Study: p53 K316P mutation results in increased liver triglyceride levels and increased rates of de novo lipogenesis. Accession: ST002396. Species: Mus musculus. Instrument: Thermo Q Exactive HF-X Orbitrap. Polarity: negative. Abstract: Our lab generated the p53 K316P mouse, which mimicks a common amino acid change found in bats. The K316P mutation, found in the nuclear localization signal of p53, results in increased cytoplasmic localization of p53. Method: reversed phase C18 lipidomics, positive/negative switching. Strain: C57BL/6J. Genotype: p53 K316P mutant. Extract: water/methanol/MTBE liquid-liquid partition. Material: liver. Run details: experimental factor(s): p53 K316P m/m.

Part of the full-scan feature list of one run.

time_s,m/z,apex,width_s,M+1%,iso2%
1162,1185.834,1.2e5,20,-,-
1163,218.731,1.9e5,7,-,-
1163,1799.113,1.2e5,9,-,-
1163,1217.834,1.0e5,18,-,-
1164,229.072,7.8e4,23,-,-
1165,257.029,9.3e4,11,-,-
1165,1566.963,8.8e4,12,-,-
1165,296.997,5.9e4,10,-,-
1166,297.244,7.6e4,5,-,-
1166,628.042,6.5e4,10,-,-
1168,302.220,1.8e5,34,-,-
1168,669.052,8.0e4,9,-,-
1170,304.914,1.2e5,58,-,-
1171,630.043,8.7e4,7,-,-
1173,218.728,1.3e5,10,-,-
1173,228.946,7.7e4,32,-,-
1174,440.999,9.1e4,38,-,-
1174,1228.830,8.9e4,25,-,-
1175,327.006,9.6e4,5,-,-
1175,350.989,9.2e4,15,-,-
1177,863.502,2.7e5,19,-,-
1177,1202.839,9.5e4,11,-,-
1177,318.982,8.4e4,18,-,-
1177,235.926,6.4e4,11,-,-
1178,581.052,7.8e4,8,-,-
1179,863.610,1.7e5,14,-,-
1179,337.206,8.2e4,4,-,-
1179,374.988,7.6e4,12,-,-
1180,862.591,4.1e5,12,39,-
1180,365.004,6.1e4,9,-,-
1181,1799.118,1.2e5,14,-,-
1182,680.035,9.9e4,39,-,-
1182,1051.078,9.8e4,10,-,-
1182,218.739,9.3e4,8,-,-
1184,258.020,1.0e5,14,-,-
1184,320.886,7.4e4,8,-,-
1185,683.046,8.8e4,12,-,-
1186,235.926,8.8e4,6,-,-
1187,1198.819,1.3e5,66,-,-
1187,221.842,1.0e5,9,-,-
1187,358.995,7.2e4,24,-,-
1188,441.253,1.1e5,13,-,-
1188,373.010,7.2e4,8,-,-
1190,1217.831,8.6e4,7,-,-
1191,264.990,8.1e4,22,-,-
1193,356.998,6.0e4,13,-,-
1195,498.043,8.8e4,30,-,-
